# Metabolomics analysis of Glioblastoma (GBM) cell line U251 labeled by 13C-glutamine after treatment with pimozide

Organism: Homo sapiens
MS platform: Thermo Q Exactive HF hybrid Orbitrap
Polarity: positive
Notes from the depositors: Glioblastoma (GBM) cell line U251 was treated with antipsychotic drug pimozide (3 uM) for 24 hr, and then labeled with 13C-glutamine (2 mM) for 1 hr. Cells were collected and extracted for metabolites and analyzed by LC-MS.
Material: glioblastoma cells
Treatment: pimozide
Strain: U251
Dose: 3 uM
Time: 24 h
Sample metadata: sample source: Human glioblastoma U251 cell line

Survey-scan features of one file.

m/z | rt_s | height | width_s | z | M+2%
490.893 | 411 | 2.4e6 | 1 | 1 | 18
434.962 | 411 | 2.1e6 | 1 | 1 | -
518.924 | 411 | 1.5e6 | 1 | 1 | 17
460.902 | 411 | 1.5e6 | 1 | - | -
572.894 | 411 | 1.4e6 | 1 | - | -
338.943 | 411 | 9.3e6 | 1 | 1 | 8
406.931 | 411 | 6.1e6 | 1 | 1 | 8
488.934 | 411 | 3.7e6 | 1 | 1 | 11
392.915 | 411 | 3.6e6 | 1 | 1 | 8
474.918 | 411 | 3.1e6 | 1 | 1 | 9
556.921 | 411 | 2.0e6 | 1 | 1 | 7
570.936 | 411 | 1.5e6 | 1 | 1 | -
310.912 | 411 | 1.5e6 | 1 | - | -
542.907 | 411 | 1.3e6 | 1 | 1 | -
60.056 | 412 | 5.3e6 | 1 | - | -
170.032 | 412 | 6.2e6 | 2 | - | -
129.138 | 412 | 1.3e6 | 8 | - | -
132.076 | 412 | 7.8e7 | 3 | 1 | -
146.165 | 412 | 9.0e6 | 8 | - | -
154.058 | 413 | 1.1e7 | 3 | 1 | -
136.048 | 413 | 5.3e6 | 3 | 1 | -
203.223 | 413 | 7.7e6 | 10 | - | -
176.040 | 413 | 4.3e6 | 3 | 1 | -
126.022 | 414 | 4.3e6 | 3 | 1 | 5
169.985 | 414 | 4.5e6 | 3 | - | -
148.004 | 414 | 2.3e6 | 3 | - | -
90.055 | 415 | 2.4e6 | 3 | - | -
284.009 | 415 | 1.3e6 | 3 | - | -
134.019 | 415 | 4.8e6 | 3 | - | -
120.065 | 416 | 6.8e6 | 3 | 1 | -
164.029 | 416 | 1.7e7 | 3 | 1 | -
314.019 | 416 | 3.8e6 | 3 | 1 | -
328.035 | 416 | 1.3e6 | 3 | 1 | -
300.003 | 416 | 2.4e6 | 3 | 1 | -
246.032 | 416 | 2.2e6 | 3 | - | -
280.091 | 417 | 8.4e7 | 4 | 1 | 2
362.094 | 417 | 1.2e7 | 4 | - | -
296.065 | 417 | 8.8e6 | 4 | 1 | -
430.081 | 417 | 3.1e6 | 4 | - | -
416.066 | 417 | 2.3e6 | 4 | - | -
258.109 | 417 | 4.5e7 | 3 | 1 | -
348.078 | 417 | 1.8e7 | 4 | 1 | -
363.098 | 417 | 1.4e6 | 4 | - | -
104.107 | 417 | 1.4e7 | 3 | 1 | -
294.938 | 417 | 1.5e6 | 12 | - | -
690.934 | 418 | 1.3e6 | 9 | - | -
158.964 | 418 | 1.1e7 | 13 | - | -
376.941 | 419 | 4.8e6 | 11 | - | -
390.957 | 419 | 1.0e7 | 11 | - | -
308.954 | 419 | 7.4e6 | 12 | - | -
444.929 | 419 | 2.1e6 | 11 | - | -
608.935 | 419 | 1.8e6 | 10 | - | -
240.967 | 419 | 5.9e7 | 12 | 1 | -
254.982 | 419 | 4.0e7 | 12 | - | -
226.951 | 419 | 2.8e7 | 12 | - | -
322.969 | 419 | 1.4e7 | 11 | - | -
404.972 | 419 | 1.1e7 | 11 | - | -
472.960 | 419 | 7.7e6 | 11 | - | -
486.976 | 419 | 6.1e6 | 10 | - | -
458.944 | 419 | 5.5e6 | 11 | 1 | -
129.066 | 419 | 5.0e6 | 3 | 1 | -
540.948 | 419 | 3.7e6 | 10 | - | -
526.932 | 419 | 2.3e6 | 10 | - | -
64.016 | 420 | 1.8e6 | 13 | - | -
496.037 | 421 | 2.1e6 | 3 | - | -
196.057 | 421 | 3.8e7 | 3 | - | -
174.075 | 421 | 3.0e7 | 3 | - | -
135.066 | 421 | 1.2e7 | 3 | - | -
346.046 | 421 | 7.7e6 | 3 | 1 | -
278.059 | 421 | 7.0e6 | 3 | 1 | -
264.044 | 421 | 5.4e6 | 3 | - | -
332.031 | 421 | 5.3e6 | 3 | 1 | -
414.034 | 421 | 2.9e6 | 3 | 1 | -
156.064 | 421 | 2.8e6 | 3 | - | -
428.050 | 421 | 2.8e6 | 3 | 1 | -
360.062 | 421 | 2.7e6 | 3 | 1 | -
157.048 | 421 | 1.7e6 | 3 | - | -
191.040 | 421 | 1.6e6 | 3 | - | -
212.031 | 421 | 1.6e6 | 3 | - | -
564.024 | 421 | 1.4e6 | 3 | - | -
88.058 | 421 | 1.4e6 | 3 | - | -
482.022 | 421 | 1.4e6 | 3 | - | -
195.054 | 421 | 1.3e6 | 3 | - | -
152.093 | 421 | 2.3e7 | 3 | - | -
336.985 | 422 | 1.0e7 | 11 | 1 | -
268.998 | 422 | 8.5e6 | 11 | - | -
418.988 | 422 | 5.6e6 | 11 | - | -
554.962 | 422 | 3.5e6 | 10 | 1 | -
500.991 | 422 | 2.4e6 | 10 | - | -
622.949 | 422 | 2.1e6 | 10 | 1 | -
568.978 | 422 | 1.9e6 | 10 | - | -
636.965 | 422 | 1.7e6 | 10 | 1 | -
104.992 | 423 | 5.8e7 | 14 | 1 | -
90.976 | 423 | 5.2e7 | 14 | - | -
172.979 | 423 | 3.1e7 | 13 | 1 | 1
186.995 | 423 | 2.6e7 | 12 | - | -
351.000 | 423 | 2.8e6 | 11 | - | -
255.986 | 423 | 2.4e6 | 11 | - | -
64.016 | 424 | 1.4e6 | 2 | - | -
269.993 | 428 | 2.9e6 | 3 | 1 | -
255.976 | 428 | 1.4e6 | 3 | - | -
120.003 | 428 | 8.8e6 | 3 | 1 | -
76.039 | 428 | 2.8e6 | 3 | 1 | -
308.090 | 429 | 6.7e6 | 3 | 1 | 3
330.072 | 429 | 6.2e6 | 2 | 1 | 4
313.107 | 429 | 4.9e6 | 3 | 1 | -
335.089 | 429 | 4.4e6 | 2 | 1 | 4
352.054 | 429 | 4.0e6 | 2 | 1 | 4
374.036 | 429 | 3.6e6 | 2 | 1 | 5
357.071 | 429 | 2.8e6 | 2 | - | -
379.053 | 429 | 2.6e6 | 2 | 1 | 6
90.055 | 429 | 1.6e6 | 4 | - | -
203.052 | 431 | 5.5e6 | 3 | 1 | 1
225.034 | 431 | 2.8e6 | 3 | 1 | 1
271.040 | 431 | 2.2e6 | 3 | 1 | -
285.055 | 431 | 1.9e6 | 3 | 1 | -
150.014 | 435 | 7.3e6 | 3 | - | -
106.050 | 435 | 5.8e6 | 3 | 1 | -
175.059 | 436 | 3.9e6 | 3 | - | -
170.042 | 436 | 1.5e6 | 3 | - | -
301.025 | 436 | 2.4e6 | 4 | - | -
393.074 | 436 | 1.5e6 | 2 | - | -
280.091 | 436 | 1.3e6 | 4 | 1 | -
219.023 | 436 | 9.4e6 | 3 | - | -
371.092 | 436 | 1.8e6 | 2 | - | -
154.058 | 436 | 1.8e6 | 3 | 1 | -
388.057 | 436 | 1.3e6 | 2 | - | -
153.077 | 436 | 6.3e7 | 3 | 1 | 1
148.060 | 436 | 2.5e7 | 3 | 1 | 4
197.041 | 436 | 2.3e7 | 3 | - | -
135.066 | 436 | 1.1e7 | 3 | - | -
192.024 | 436 | 9.6e6 | 3 | 1 | 4
88.058 | 436 | 4.5e6 | 3 | - | -
130.050 | 436 | 4.5e6 | 3 | 1 | 4
151.070 | 436 | 4.2e6 | 3 | - | -
214.006 | 436 | 3.8e6 | 3 | 1 | 5
287.010 | 436 | 2.3e6 | 4 | - | -
106.068 | 436 | 2.1e6 | 3 | - | -
152.074 | 436 | 1.9e6 | 3 | - | -
195.034 | 436 | 1.6e6 | 3 | - | -
366.075 | 436 | 1.6e6 | 2 | 1 | 4
213.015 | 436 | 1.6e6 | 3 | - | -
664.115 | 441 | 1.6e6 | 3 | 1 | 6
216.063 | 441 | 1.5e6 | 3 | 1 | -
123.055 | 442 | 1.3e6 | 16 | - | -
344.058 | 444 | 2.4e6 | 3 | 1 | 3
322.076 | 444 | 3.5e6 | 3 | 1 | 3
228.037 | 446 | 1.5e6 | 3 | 1 | -
184.073 | 446 | 4.0e7 | 4 | 1 | 1
206.055 | 446 | 1.0e7 | 4 | 1 | 1
222.029 | 446 | 1.5e6 | 4 | 1 | -
134.045 | 446 | 3.0e6 | 3 | 1 | -
138.058 | 446 | 2.5e6 | 3 | - | -
203.150 | 450 | 2.0e6 | 5 | - | -
132.077 | 451 | 5.7e6 | 18 | - | -
213.047 | 452 | 1.8e6 | 3 | - | -
212.043 | 452 | 4.5e7 | 3 | - | -
216.014 | 452 | 6.6e6 | 3 | - | -
234.025 | 452 | 5.8e6 | 3 | - | -
237.996 | 452 | 2.9e6 | 3 | - | -
242.642 | 457 | 1.3e6 | 5 | 2 | -
608.089 | 460 | 3.8e6 | 3 | 1 | 9
630.069 | 460 | 1.5e6 | 3 | 1 | 9
277.139 | 463 | 2.3e6 | 3 | 1 | 2
142.948 | 465 | 4.2e6 | 5 | - | -
428.036 | 466 | 1.9e6 | 5 | 1 | 3
184.073 | 467 | 3.1e6 | 4 | 1 | -
399.144 | 469 | 4.1e6 | 2 | 1 | -
122.081 | 471 | 7.0e6 | 5 | 1 | 1
189.160 | 473 | 2.7e6 | 6 | 1 | -
144.063 | 475 | 1.8e6 | 6 | - | -
618.173 | 480 | 1.8e6 | 4 | 1 | 14
613.157 | 480 | 1.3e6 | 3 | - | -
309.591 | 481 | 4.0e6 | 3 | 2 | -
307.083 | 481 | 2.6e6 | 3 | 2 | -
312.099 | 481 | 1.4e6 | 3 | - | -
259.021 | 482 | 1.7e6 | 5 | 1 | 2
341.002 | 505 | 1.4e6 | 5 | 1 | 3
147.112 | 513 | 3.5e7 | 3 | 1 | -
130.086 | 513 | 1.3e7 | 3 | 1 | -
169.094 | 513 | 1.9e6 | 3 | 1 | -
110.071 | 518 | 6.2e6 | 4 | - | -
178.058 | 518 | 3.2e6 | 4 | 1 | -
156.076 | 519 | 4.5e7 | 4 | 1 | -
175.119 | 521 | 7.9e7 | 4 | 1 | -
161.128 | 537 | 1.4e6 | 4 | 1 | -
224.128 | 550 | 4.7e6 | 1 | 1 | 1
268.104 | 551 | 1.4e6 | 6 | 1 | -
123.080 | 553 | 3.4e6 | 9 | 1 | -
291.070 | 553 | 2.3e6 | 2 | 1 | -
307.043 | 553 | 1.7e6 | 2 | 1 | 8
306.080 | 553 | 1.7e6 | 2 | 1 | -
284.099 | 553 | 2.0e6 | 2 | 1 | -
188.175 | 560 | 3.3e7 | 5 | 1 | 2
171.149 | 560 | 1.5e6 | 6 | 1 | -
194.117 | 561 | 7.6e6 | 12 | 1 | -
120.081 | 565 | 3.0e7 | 3 | 1 | -
166.086 | 565 | 7.7e7 | 3 | 1 | 1
103.054 | 566 | 2.7e6 | 3 | - | -
156.138 | 570 | 2.3e6 | 22 | - | -
98.975 | 570 | 2.3e6 | 63 | - | -
139.098 | 576 | 2.1e6 | 12 | 1 | -
173.078 | 577 | 1.8e6 | 14 | 1 | -
151.096 | 578 | 1.6e6 | 23 | - | -
271.074 | 580 | 1.3e6 | 6 | - | -
234.181 | 583 | 3.2e6 | 4 | 1 | -
263.096 | 592 | 1.9e6 | 3 | 1 | 3
60.044 | 606 | 3.7e6 | 368 | - | -
242.099 | 606 | 5.8e7 | 4 | 1 | -
461.210 | 607 | 2.6e7 | 3 | 1 | 4
278.171 | 607 | 2.0e6 | 3 | - | -
220.117 | 607 | 1.2e8 | 3 | 1 | 1
202.107 | 607 | 1.7e6 | 3 | 1 | -
258.073 | 607 | 9.5e6 | 5 | 1 | -
195.122 | 608 | 1.3e7 | 17 | 1 | -
212.149 | 608 | 1.6e6 | 16 | - | -
217.104 | 613 | 2.3e6 | 18 | 1 | -
232.154 | 616 | 1.4e6 | 4 | - | -
232.154 | 624 | 2.1e7 | 3 | 1 | -
234.161 | 625 | 8.1e6 | 3 | 1 | 14
122.081 | 625 | 3.4e6 | 30 | - | -
202.056 | 630 | 2.0e6 | 43 | - | -
161.029 | 632 | 1.3e6 | 42 | - | -
142.035 | 633 | 3.6e6 | 44 | - | -
124.024 | 634 | 2.6e6 | 39 | - | -
165.051 | 639 | 2.3e6 | 36 | 1 | -
184.045 | 639 | 3.9e6 | 41 | - | -
72.081 | 643 | 2.3e7 | 10 | - | -
89.107 | 643 | 2.0e7 | 9 | 1 | -
157.170 | 645 | 4.4e6 | 8 | - | -
205.097 | 648 | 1.1e7 | 3 | 1 | 1
188.070 | 648 | 6.2e6 | 3 | 1 | 1
298.096 | 650 | 7.6e6 | 3 | 1 | 4
239.148 | 651 | 1.6e7 | 5 | 1 | 2
256.175 | 651 | 9.0e6 | 5 | 1 | 2
261.130 | 651 | 1.6e6 | 5 | 1 | -
122.081 | 672 | 3.0e6 | 100 | - | -
114.091 | 672 | 2.0e8 | 4 | 1 | -
227.175 | 672 | 3.4e6 | 3 | 1 | -
136.073 | 672 | 1.7e6 | 4 | 1 | -
147.168 | 687 | 4.2e6 | 31 | - | -
300.201 | 688 | 1.1e7 | 3 | 1 | 2
283.174 | 688 | 3.1e6 | 3 | 1 | 2
118.086 | 688 | 1.7e6 | 609 | - | -
146.165 | 688 | 5.3e7 | 32 | - | -
112.112 | 691 | 2.0e6 | 33 | 1 | -
129.138 | 691 | 5.6e6 | 33 | 1 | -
246.169 | 713 | 5.0e6 | 4 | 1 | -
344.227 | 721 | 4.5e6 | 3 | 1 | 2
246.169 | 722 | 1.8e6 | 4 | 1 | -
284.170 | 728 | 1.4e6 | 3 | 1 | -
203.223 | 739 | 8.7e6 | 95 | - | -
419.315 | 751 | 1.5e6 | 5 | - | -
388.253 | 752 | 2.1e6 | 3 | 1 | -
680.476 | 754 | 1.5e6 | 6 | 1 | 11
130.159 | 756 | 3.3e6 | 16 | - | -
193.143 | 758 | 2.6e6 | 11 | 1 | -
215.125 | 758 | 1.6e6 | 10 | - | -
282.190 | 768 | 2.2e6 | 4 | 1 | 2
296.170 | 771 | 2.5e6 | 4 | 1 | -
61.028 | 772 | 1.8e6 | 21 | 1 | -
432.279 | 777 | 1.6e6 | 3 | 1 | 4
210.110 | 795 | 2.5e6 | 3 | 1 | -
170.117 | 796 | 2.2e6 | 3 | 1 | -
188.128 | 796 | 1.5e6 | 3 | 1 | 1
476.306 | 800 | 1.3e6 | 2 | 1 | 5
123.080 | 847 | 1.3e6 | 12 | 1 | -
165.091 | 849 | 1.9e6 | 11 | 1 | -
183.101 | 850 | 1.6e6 | 11 | 1 | -
217.107 | 877 | 4.7e6 | 4 | 1 | 1
234.133 | 877 | 1.7e6 | 3 | 1 | -
239.088 | 877 | 1.6e6 | 4 | 1 | -
251.185 | 878 | 7.1e6 | 7 | - | -
163.133 | 912 | 6.1e6 | 5 | 1 | 1
180.159 | 912 | 1.3e6 | 5 | 1 | -
274.164 | 912 | 2.2e6 | 4 | 1 | -
237.116 | 919 | 3.0e6 | 4 | - | -
236.112 | 920 | 3.1e7 | 4 | - | -
159.065 | 920 | 1.0e7 | 4 | 1 | -
241.068 | 920 | 2.0e6 | 5 | 1 | 2
235.154 | 935 | 1.3e6 | 7 | 1 | -
214.122 | 955 | 9.1e6 | 6 | 1 | 1
198.149 | 958 | 2.6e6 | 2 | 1 | -
238.141 | 958 | 2.3e6 | 2 | 1 | 1
216.159 | 959 | 2.0e6 | 2 | 1 | -
171.149 | 962 | 5.0e6 | 4 | 1 | 1
214.122 | 975 | 5.3e6 | 5 | - | -
239.127 | 975 | 1.3e6 | 3 | 1 | -
230.175 | 997 | 2.0e6 | 2 | 1 | -
212.164 | 997 | 1.8e6 | 2 | 1 | -
252.157 | 997 | 1.6e6 | 2 | 1 | -
158.190 | 1002 | 3.7e6 | 11 | 1 | -
231.133 | 1004 | 2.6e6 | 3 | - | -
258.169 | 1007 | 1.8e6 | 6 | 1 | -
109.101 | 1020 | 2.0e6 | 2 | 1 | -
244.190 | 1029 | 1.5e7 | 2 | 1 | 2
226.180 | 1029 | 9.8e6 | 2 | 1 | 1
266.172 | 1029 | 7.8e6 | 2 | 1 | 1
230.175 | 1031 | 4.9e6 | 4 | 1 | 1
195.138 | 1031 | 3.4e6 | 6 | 1 | 1
213.148 | 1031 | 2.2e6 | 6 | 1 | -
211.133 | 1039 | 1.5e6 | 3 | 1 | -
246.152 | 1042 | 2.0e6 | 8 | 1 | -
462.235 | 1050 | 1.8e6 | 2 | 1 | 5
264.232 | 1053 | 4.0e6 | 7 | 1 | 2
261.109 | 1057 | 2.9e6 | 3 | 1 | 1
123.080 | 1059 | 4.1e6 | 3 | 1 | -
239.164 | 1059 | 6.4e6 | 2 | 1 | 1
302.195 | 1060 | 1.3e6 | 5 | 1 | -
205.143 | 1060 | 1.8e6 | 2 | 1 | 1
192.138 | 1071 | 6.0e6 | 3 | 1 | 1
228.195 | 1071 | 7.5e6 | 5 | 1 | -
250.177 | 1071 | 4.4e6 | 5 | 1 | -
221.117 | 1073 | 2.3e6 | 2 | 1 | -
172.169 | 1080 | 1.9e7 | 2 | 1 | 1
158.154 | 1084 | 2.7e7 | 3 | 1 | -
109.101 | 1087 | 2.5e6 | 2 | 1 | -
272.185 | 1087 | 2.7e6 | 3 | 1 | -
255.159 | 1087 | 2.6e6 | 3 | 1 | 1
225.196 | 1088 | 1.7e6 | 2 | 1 | 2
172.169 | 1091 | 1.4e6 | 3 | 1 | -
249.206 | 1096 | 1.9e6 | 4 | 1 | -
255.156 | 1097 | 2.6e6 | 3 | 1 | 1
294.227 | 1098 | 1.4e6 | 2 | 1 | 2
172.169 | 1105 | 1.6e6 | 3 | 1 | -
239.164 | 1112 | 1.3e6 | 3 | 1 | -
256.190 | 1112 | 1.3e6 | 2 | 1 | -
255.195 | 1121 | 2.6e6 | 4 | 1 | 1
376.258 | 1123 | 3.2e6 | 2 | 1 | 3
393.285 | 1123 | 2.2e7 | 2 | 1 | 3
409.174 | 1124 | 1.3e6 | 2 | 1 | 3
318.190 | 1131 | 4.9e6 | 3 | 1 | 2
172.169 | 1133 | 1.8e6 | 3 | 1 | -
304.299 | 1139 | 1.4e6 | 3 | 1 | 3
186.185 | 1142 | 4.2e6 | 3 | 1 | -
244.226 | 1149 | 1.9e6 | 2 | 1 | -
227.200 | 1149 | 6.5e6 | 2 | 1 | -
249.182 | 1149 | 1.4e6 | 2 | 1 | -
214.253 | 1155 | 7.9e6 | 18 | 1 | 1
209.153 | 1160 | 1.7e6 | 2 | 1 | 1
306.263 | 1166 | 2.7e6 | 3 | 1 | 2
267.172 | 1186 | 1.6e6 | 3 | 1 | 2
297.242 | 1188 | 1.4e6 | 3 | 1 | -
325.142 | 1189 | 1.3e6 | 2 | 1 | -
294.206 | 1198 | 2.5e6 | 2 | 1 | 2
365.135 | 1202 | 1.5e6 | 5 | 1 | 3
399.250 | 1205 | 2.1e6 | 2 | 1 | 3
313.143 | 1207 | 6.5e6 | 2 | 1 | 3
335.125 | 1207 | 3.1e6 | 2 | 1 | 3
149.023 | 1207 | 1.6e6 | 2 | 1 | -
351.098 | 1207 | 1.4e6 | 2 | 1 | 8
269.247 | 1216 | 2.9e6 | 3 | 1 | 2
291.229 | 1216 | 1.4e6 | 3 | 1 | 2
279.158 | 1218 | 7.9e6 | 2 | 1 | 2
149.023 | 1218 | 5.0e6 | 2 | 1 | -
301.140 | 1218 | 2.7e6 | 3 | 1 | 2
226.951 | 1218 | 1.7e6 | 78 | 1 | -
441.328 | 1250 | 1.3e6 | 2 | 2 | -
228.232 | 1258 | 3.1e6 | 3 | 1 | 1
556.440 | 1259 | 1.3e6 | 2 | 1 | 6
512.415 | 1261 | 1.4e6 | 3 | 1 | 6
468.388 | 1262 | 1.6e6 | 3 | 1 | 5
336.310 | 1262 | 5.0e6 | 2 | 1 | 3
380.336 | 1262 | 2.6e6 | 2 | 1 | 3
424.362 | 1262 | 1.9e6 | 2 | 1 | 4
319.283 | 1262 | 1.5e6 | 2 | 1 | 2
297.239 | 1262 | 1.3e6 | 3 | 1 | -
393.296 | 1293 | 2.2e7 | 6 | 1 | 4
371.314 | 1293 | 1.5e7 | 5 | 1 | 4
388.341 | 1293 | 5.7e6 | 5 | 1 | -
144.982 | 1327 | 4.4e7 | 1 | 1 | 46
102.127 | 1327 | 7.0e6 | 1 | 1 | -
74.096 | 1327 | 6.6e6 | 1 | 1 | -
124.087 | 1327 | 6.1e6 | 1 | 1 | -
216.922 | 1327 | 5.8e6 | 1 | - | -
218.919 | 1327 | 1.9e6 | 1 | - | -
178.122 | 1327 | 1.7e6 | 1 | - | -
352.896 | 1327 | 1.7e6 | 1 | - | -
82.945 | 1327 | 1.7e6 | 1 | - | -
107.967 | 1327 | 1.3e6 | 1 | - | -
90.976 | 1327 | 2.5e7 | 1 | 1 | -
226.951 | 1327 | 2.2e7 | 1 | 1 | -
156.138 | 1327 | 2.1e7 | 1 | 1 | -
69.045 | 1327 | 1.2e7 | 1 | 1 | -
122.096 | 1327 | 9.9e6 | 1 | 1 | -
158.964 | 1327 | 7.8e6 | 1 | - | -
136.061 | 1327 | 7.4e6 | 1 | 1 | -
103.955 | 1327 | 7.3e6 | 1 | 1 | 46
101.071 | 1327 | 6.5e6 | 1 | 1 | -
194.117 | 1327 | 6.0e6 | 1 | 1 | -
118.086 | 1327 | 5.8e6 | 1 | 1 | -
173.078 | 1327 | 5.0e6 | 1 | 1 | -
362.925 | 1327 | 4.0e6 | 1 | - | -
240.967 | 1327 | 3.3e6 | 1 | - | -
294.938 | 1327 | 3.2e6 | 1 | - | -
217.104 | 1327 | 3.2e6 | 1 | 1 | -
121.966 | 1327 | 3.2e6 | 1 | - | -
247.166 | 1327 | 3.0e6 | 1 | 1 | -
430.912 | 1327 | 2.7e6 | 1 | - | -
136.112 | 1327 | 2.7e6 | 1 | 1 | -
